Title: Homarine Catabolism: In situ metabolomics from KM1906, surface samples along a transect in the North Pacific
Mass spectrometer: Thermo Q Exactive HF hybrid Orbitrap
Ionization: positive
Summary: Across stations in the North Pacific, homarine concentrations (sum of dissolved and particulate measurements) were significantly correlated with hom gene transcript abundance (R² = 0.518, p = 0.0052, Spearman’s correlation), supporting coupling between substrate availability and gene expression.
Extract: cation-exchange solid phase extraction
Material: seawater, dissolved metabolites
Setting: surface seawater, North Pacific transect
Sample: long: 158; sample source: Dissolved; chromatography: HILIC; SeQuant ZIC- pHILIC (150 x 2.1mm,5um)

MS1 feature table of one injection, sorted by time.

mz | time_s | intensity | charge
96.045 | 4 | 9.6e4 | -
122.060 | 4 | 9.4e4 | -
124.039 | 4 | 8.6e4 | -
228.232 | 6 | 4.9e4 | -
132.121 | 8 | 9.6e4 | -
436.178 | 8 | 8.2e4 | -
66.035 | 8 | 6.1e4 | -
179.064 | 8 | 4.9e4 | -
95.019 | 8 | 4.2e4 | -
103.132 | 8 | 4.0e4 | -
211.108 | 8 | 3.9e4 | -
410.162 | 9 | 8.9e4 | -
452.173 | 9 | 4.9e4 | -
423.157 | 9 | 3.9e4 | -
73.040 | 9 | 3.7e4 | -
136.076 | 9 | 3.1e4 | -
408.146 | 10 | 8.7e4 | -
77.039 | 10 | 5.0e4 | -
312.229 | 10 | 4.9e4 | -
208.191 | 10 | 3.5e4 | -
363.088 | 11 | 9.6e4 | -
108.081 | 11 | 8.2e4 | -
367.094 | 11 | 7.9e4 | -
324.217 | 12 | 4.1e4 | -
354.099 | 12 | 3.7e4 | -
60.064 | 12 | 3.6e4 | -
144.081 | 12 | 3.3e4 | -
257.153 | 13 | 9.7e4 | -
286.213 | 13 | 4.1e4 | -
93.045 | 13 | 3.1e4 | -
273.254 | 13 | 2.7e4 | -
128.107 | 13 | 2.5e4 | -
195.088 | 14 | 4.5e4 | -
108.045 | 14 | 2.8e4 | -
193.002 | 14 | 2.5e4 | -
196.081 | 14 | 2.5e4 | -
83.086 | 14 | 1.7e4 | -
211.062 | 14 | 1.7e4 | -
437.346 | 14 | 1.6e4 | -
105.045 | 15 | 3.6e4 | -
110.060 | 15 | 3.1e4 | -
262.238 | 15 | 2.1e4 | -
209.013 | 15 | 2.1e4 | -
130.065 | 16 | 2.3e4 | -
313.176 | 16 | 2.2e4 | -
150.027 | 16 | 1.5e4 | -
178.986 | 17 | 2.8e4 | -
428.276 | 17 | 2.7e4 | -
191.111 | 17 | 2.5e4 | -
65.027 | 17 | 1.7e4 | -
297.042 | 18 | 2.7e4 | -
319.055 | 18 | 2.5e4 | -
112.089 | 18 | 1.5e4 | -
227.201 | 18 | 1.5e4 | -
384.359 | 19 | 3.6e4 | -
255.075 | 19 | 3.3e4 | -
234.206 | 19 | 1.7e4 | -
218.211 | 19 | 1.6e4 | -
262.144 | 19 | 1.6e4 | -
246.243 | 19 | 1.5e4 | -
288.113 | 20 | 7.0e4 | -
353.936 | 20 | 2.2e4 | -
227.364 | 21 | 2.6e4 | -
427.141 | 21 | 1.8e4 | -
304.248 | 21 | 1.7e4 | -
164.107 | 21 | 1.6e4 | -
139.988 | 22 | 4.6e4 | -
168.946 | 22 | 3.9e4 | -
91.051 | 22 | 3.3e4 | -
181.014 | 22 | 2.2e4 | -
129.139 | 22 | 1.6e4 | -
343.296 | 23 | 5.2e4 | -
314.148 | 23 | 3.2e4 | -
208.181 | 23 | 1.7e4 | -
172.097 | 23 | 1.6e4 | -
104.037 | 23 | 1.6e4 | -
133.105 | 24 | 6.3e4 | -
256.059 | 24 | 2.7e4 | -
709.516 | 24 | 2.6e4 | -
399.891 | 24 | 2.0e4 | -
141.983 | 24 | 1.9e4 | -
184.889 | 24 | 1.7e4 | -
208.127 | 25 | 3.5e4 | -
143.107 | 25 | 1.9e4 | -
103.095 | 25 | 1.7e4 | -
311.149 | 25 | 1.6e4 | -
234.918 | 26 | 3.9e4 | -
382.877 | 26 | 2.0e4 | -
302.306 | 26 | 2.0e4 | -
243.207 | 26 | 1.9e4 | -
100.040 | 26 | 1.6e4 | -
184.038 | 27 | 2.7e4 | -
189.148 | 27 | 1.7e4 | -
240.233 | 27 | 1.6e4 | -
180.982 | 27 | 1.5e4 | -
383.114 | 28 | 1.7e4 | -
212.033 | 30 | 3.1e4 | -
193.134 | 30 | 2.2e4 | -
202.144 | 31 | 1.5e4 | -
126.066 | 32 | 1.7e4 | -
343.154 | 32 | 1.6e4 | -
275.277 | 32 | 1.6e4 | -
198.149 | 33 | 1.8e4 | -
140.082 | 33 | 1.6e4 | -
338.056 | 34 | 2.7e4 | -
185.117 | 34 | 1.5e4 | -
156.991 | 35 | 2.5e4 | -
182.022 | 35 | 1.5e4 | -
143.118 | 36 | 1.9e4 | -
141.113 | 37 | 7.6e4 | -
126.092 | 37 | 1.9e4 | -
322.910 | 37 | 1.7e4 | -
227.358 | 38 | 1.8e4 | -
216.159 | 38 | 1.5e4 | -
354.994 | 39 | 1.7e4 | -
164.107 | 39 | 1.5e4 | -
84.058 | 40 | 3.2e4 | -
478.865 | 40 | 1.8e4 | -
360.181 | 41 | 2.1e4 | -
464.374 | 41 | 1.7e4 | -
106.053 | 42 | 3.6e4 | -
371.327 | 42 | 1.8e4 | -
287.121 | 42 | 1.7e4 | -
180.102 | 42 | 1.7e4 | -
193.134 | 45 | 2.2e4 | -
216.067 | 45 | 1.8e4 | -
394.352 | 47 | 1.8e4 | -
166.975 | 48 | 2.3e4 | -
227.351 | 48 | 1.8e4 | -
316.285 | 48 | 1.7e4 | -
330.264 | 48 | 1.7e4 | -
384.146 | 48 | 2.2e4 | -
141.091 | 48 | 2.0e4 | -
334.944 | 48 | 1.6e4 | -
208.170 | 49 | 1.9e4 | -
311.149 | 49 | 1.6e4 | -
93.045 | 50 | 3.1e4 | -
104.037 | 50 | 2.1e4 | -
401.888 | 50 | 2.0e4 | -
162.984 | 50 | 1.8e4 | -
432.238 | 50 | 1.5e4 | -
133.064 | 51 | 1.7e4 | -
288.253 | 52 | 1.9e4 | -
151.097 | 52 | 1.7e4 | -
218.211 | 52 | 1.5e4 | -
123.041 | 55 | 1.5e4 | -
425.267 | 56 | 1.8e4 | -
359.054 | 56 | 1.7e4 | -
244.264 | 57 | 2.7e4 | -
208.935 | 57 | 1.7e4 | -
141.113 | 59 | 6.9e4 | -
126.075 | 59 | 2.1e4 | -
263.042 | 59 | 1.5e4 | -
208.181 | 59 | 1.5e4 | -
399.395 | 60 | 1.8e4 | -
497.970 | 60 | 1.7e4 | -
416.374 | 61 | 1.5e4 | -
148.112 | 62 | 4.2e4 | -
111.056 | 62 | 3.8e4 | -
84.056 | 62 | 2.8e4 | -
77.039 | 62 | 2.2e4 | -
125.082 | 62 | 2.1e4 | -
227.345 | 62 | 2.1e4 | -
150.128 | 62 | 1.9e4 | -
246.243 | 62 | 1.8e4 | -
105.070 | 62 | 1.7e4 | -
96.045 | 62 | 7.4e4 | -
96.056 | 62 | 5.3e4 | -
107.061 | 62 | 5.0e4 | -
120.056 | 62 | 5.0e4 | -
69.045 | 62 | 4.4e4 | -
85.051 | 62 | 3.9e4 | -
110.072 | 62 | 3.6e4 | -
144.081 | 62 | 2.9e4 | -
106.066 | 62 | 2.6e4 | -
70.041 | 62 | 2.1e4 | -
318.300 | 62 | 1.9e4 | -
120.081 | 62 | 1.9e4 | -
156.102 | 62 | 1.6e4 | -
123.056 | 63 | 3.5e4 | -
97.051 | 63 | 2.7e4 | -
399.109 | 63 | 2.0e4 | -
136.062 | 63 | 1.6e4 | -
427.140 | 63 | 1.5e4 | -
270.038 | 64 | 1.9e4 | -
381.384 | 64 | 1.6e4 | -
172.133 | 65 | 1.7e4 | -
154.134 | 65 | 1.6e4 | -
339.088 | 66 | 3.0e4 | -
680.480 | 66 | 2.3e4 | -
355.368 | 66 | 2.1e4 | -
142.004 | 66 | 1.6e4 | -
343.154 | 66 | 1.6e4 | -
312.041 | 67 | 2.2e4 | -
262.238 | 67 | 1.6e4 | -
114.067 | 67 | 1.5e4 | -
243.055 | 68 | 3.7e4 | -
256.166 | 68 | 2.2e4 | -
71.050 | 68 | 1.9e4 | -
98.061 | 68 | 1.7e4 | -
150.091 | 68 | 1.7e4 | -
185.184 | 68 | 1.6e4 | -
111.067 | 69 | 3.4e4 | -
234.185 | 69 | 3.2e4 | -
159.022 | 69 | 2.0e4 | -
209.154 | 69 | 1.8e4 | -
113.071 | 69 | 1.7e4 | -
180.102 | 69 | 1.7e4 | -
208.181 | 70 | 1.7e4 | -
153.102 | 70 | 1.5e4 | -
251.223 | 70 | 1.5e4 | -
154.123 | 71 | 1.6e4 | -
166.050 | 72 | 1.7e4 | -
322.910 | 73 | 1.5e4 | -
230.065 | 73 | 1.5e4 | -
256.264 | 74 | 3.8e4 | -
116.053 | 74 | 2.7e4 | -
126.092 | 75 | 1.6e4 | -
111.081 | 75 | 1.5e4 | -
131.163 | 75 | 2.7e4 | -
261.143 | 75 | 1.8e4 | -
126.066 | 75 | 1.7e4 | -
101.116 | 75 | 1.6e4 | -
146.980 | 76 | 6.3e4 | -
400.888 | 76 | 6.0e4 | 1
354.051 | 76 | 3.2e4 | -
208.191 | 76 | 2.0e4 | -
264.160 | 76 | 1.9e4 | -
275.278 | 76 | 1.7e4 | -
141.983 | 76 | 1.6e4 | -
108.045 | 77 | 2.1e4 | -
382.877 | 77 | 1.8e4 | -
218.211 | 77 | 1.7e4 | -
162.985 | 77 | 1.6e4 | -
140.082 | 77 | 1.5e4 | -
112.051 | 78 | 2.8e4 | -
104.107 | 78 | 1.7e4 | -
78.956 | 79 | 1.9e4 | -
133.064 | 79 | 1.6e4 | -
62.982 | 80 | 9.4e4 | -
117.066 | 80 | 1.8e4 | -
138.066 | 83 | 2.9e4 | -
334.310 | 83 | 1.8e4 | -
90.111 | 83 | 1.6e4 | -
246.243 | 84 | 1.9e4 | -
702.214 | 85 | 3.7e4 | 1
371.327 | 85 | 1.7e4 | -
335.011 | 86 | 9.3e4 | -
554.177 | 86 | 5.4e4 | 1
464.374 | 86 | 5.3e4 | 1
223.977 | 86 | 5.1e4 | -
391.073 | 86 | 4.2e4 | -
628.195 | 86 | 4.1e4 | -
419.316 | 86 | 3.8e4 | -
536.166 | 86 | 3.4e4 | -
629.196 | 86 | 3.0e4 | 1
776.232 | 86 | 3.0e4 | 1
136.062 | 86 | 1.6e4 | -
141.113 | 87 | 7.8e4 | -
444.405 | 87 | 4.8e4 | -
480.157 | 87 | 3.8e4 | -
389.112 | 87 | 3.4e4 | -
610.185 | 87 | 3.3e4 | 1
416.374 | 87 | 3.1e4 | -
371.101 | 87 | 2.1e4 | -
227.201 | 87 | 1.8e4 | -
472.437 | 88 | 5.2e4 | 1
684.204 | 88 | 3.3e4 | 1
297.082 | 88 | 2.6e4 | -
463.131 | 88 | 1.8e4 | -
427.378 | 88 | 1.6e4 | -
223.064 | 88 | 3.8e4 | -
318.028 | 88 | 3.5e4 | -
406.138 | 88 | 1.9e4 | -
190.072 | 88 | 1.7e4 | -
364.197 | 89 | 5.4e4 | -
251.991 | 89 | 3.7e4 | -
416.215 | 90 | 8.4e4 | 1
319.139 | 90 | 5.8e4 | -
181.015 | 90 | 1.7e4 | -
473.265 | 91 | 3.1e4 | -
88.022 | 91 | 1.7e4 | -
246.149 | 92 | 4.4e4 | -
294.155 | 92 | 3.1e4 | -
462.276 | 93 | 3.7e4 | -
488.301 | 93 | 3.2e4 | -
268.155 | 93 | 3.1e4 | -
150.027 | 93 | 3.0e4 | -
223.096 | 94 | 1.0e5 | -
280.176 | 94 | 6.3e4 | -
119.086 | 94 | 6.2e4 | -
322.186 | 94 | 5.5e4 | -
335.978 | 94 | 3.8e4 | -
254.139 | 94 | 3.5e4 | -
241.068 | 94 | 2.5e4 | -
228.105 | 94 | 2.4e4 | -
281.139 | 94 | 2.0e4 | -
294.952 | 95 | 7.3e4 | -
292.223 | 95 | 7.3e4 | -
239.164 | 95 | 6.6e4 | -
310.222 | 95 | 6.1e4 | -
185.154 | 95 | 5.5e4 | -
256.191 | 95 | 4.9e4 | -
294.191 | 95 | 4.0e4 | -
284.222 | 95 | 3.9e4 | -
228.150 | 95 | 3.8e4 | -
266.160 | 95 | 3.7e4 | -
328.223 | 95 | 3.6e4 | -
277.128 | 95 | 3.3e4 | -
234.170 | 95 | 2.8e4 | -
246.134 | 95 | 2.6e4 | -
312.253 | 95 | 2.3e4 | -
265.122 | 95 | 2.2e4 | -
250.201 | 95 | 2.0e4 | -
249.206 | 95 | 1.9e4 | -
253.180 | 95 | 1.9e4 | -
241.144 | 95 | 1.6e4 | -
213.149 | 96 | 8.0e4 | -
250.165 | 96 | 7.4e4 | -
258.206 | 96 | 6.0e4 | -
272.222 | 96 | 4.2e4 | -
223.169 | 96 | 3.8e4 | -
283.133 | 96 | 3.7e4 | -
77.039 | 96 | 3.1e4 | -
278.196 | 96 | 2.6e4 | -
447.347 | 96 | 1.9e4 | -
356.280 | 96 | 1.9e4 | -
87.045 | 97 | 7.6e4 | -
205.144 | 97 | 5.3e4 | -
293.196 | 97 | 5.1e4 | -
222.170 | 97 | 5.0e4 | -
227.102 | 97 | 4.8e4 | -
279.180 | 97 | 4.0e4 | -
267.195 | 97 | 3.5e4 | -
328.191 | 97 | 3.4e4 | -
249.185 | 97 | 3.0e4 | -
192.131 | 97 | 2.3e4 | -
233.112 | 98 | 9.6e4 | -
199.133 | 98 | 8.3e4 | -
209.154 | 98 | 8.1e4 | -
285.189 | 98 | 7.4e4 | -
217.089 | 98 | 6.6e4 | -
269.175 | 98 | 6.2e4 | -
286.201 | 98 | 5.5e4 | -
272.143 | 98 | 5.2e4 | -
314.233 | 98 | 5.1e4 | -
308.207 | 98 | 3.5e4 | -
155.047 | 98 | 3.4e4 | -
324.238 | 98 | 3.2e4 | -
294.227 | 98 | 3.2e4 | -
115.112 | 98 | 2.6e4 | -
99.081 | 98 | 2.2e4 | -
219.159 | 98 | 2.2e4 | -
157.122 | 99 | 8.0e4 | -
171.138 | 99 | 7.5e4 | -
261.121 | 99 | 6.5e4 | -
140.011 | 99 | 5.4e4 | -
296.207 | 99 | 5.4e4 | -
282.170 | 99 | 2.7e4 | -
292.175 | 99 | 2.6e4 | -
227.336 | 99 | 2.5e4 | -
269.147 | 99 | 2.2e4 | -
216.095 | 99 | 6.9e4 | -
316.188 | 99 | 6.0e4 | -
143.107 | 99 | 4.0e4 | -
178.986 | 99 | 2.9e4 | -
167.143 | 99 | 2.6e4 | -
147.117 | 99 | 2.5e4 | -
175.097 | 99 | 2.3e4 | -
205.122 | 99 | 2.0e4 | -
250.051 | 100 | 9.6e4 | -
266.196 | 100 | 9.5e4 | -
109.065 | 100 | 9.4e4 | -
216.160 | 100 | 9.4e4 | -
261.143 | 100 | 8.2e4 | -
177.149 | 100 | 7.6e4 | -
309.227 | 100 | 7.6e4 | -
227.164 | 100 | 7.2e4 | -
172.170 | 100 | 7.0e4 | -
197.154 | 100 | 7.0e4 | -
249.170 | 100 | 6.6e4 | -
244.155 | 100 | 6.6e4 | -
237.091 | 100 | 6.3e4 | -
206.139 | 100 | 5.2e4 | -
391.961 | 100 | 4.8e4 | -
258.170 | 100 | 4.7e4 | -
354.099 | 100 | 4.4e4 | -
221.154 | 100 | 4.3e4 | -
179.143 | 100 | 3.7e4 | -
168.110 | 100 | 3.5e4 | -
276.181 | 100 | 3.2e4 | -
237.185 | 100 | 2.9e4 | -
189.149 | 100 | 2.8e4 | -
264.181 | 100 | 2.7e4 | -
268.191 | 100 | 2.6e4 | -
221.175 | 100 | 2.5e4 | -
252.217 | 101 | 9.3e4 | -
147.102 | 101 | 8.0e4 | -
225.148 | 101 | 6.3e4 | -
236.073 | 101 | 6.2e4 | -
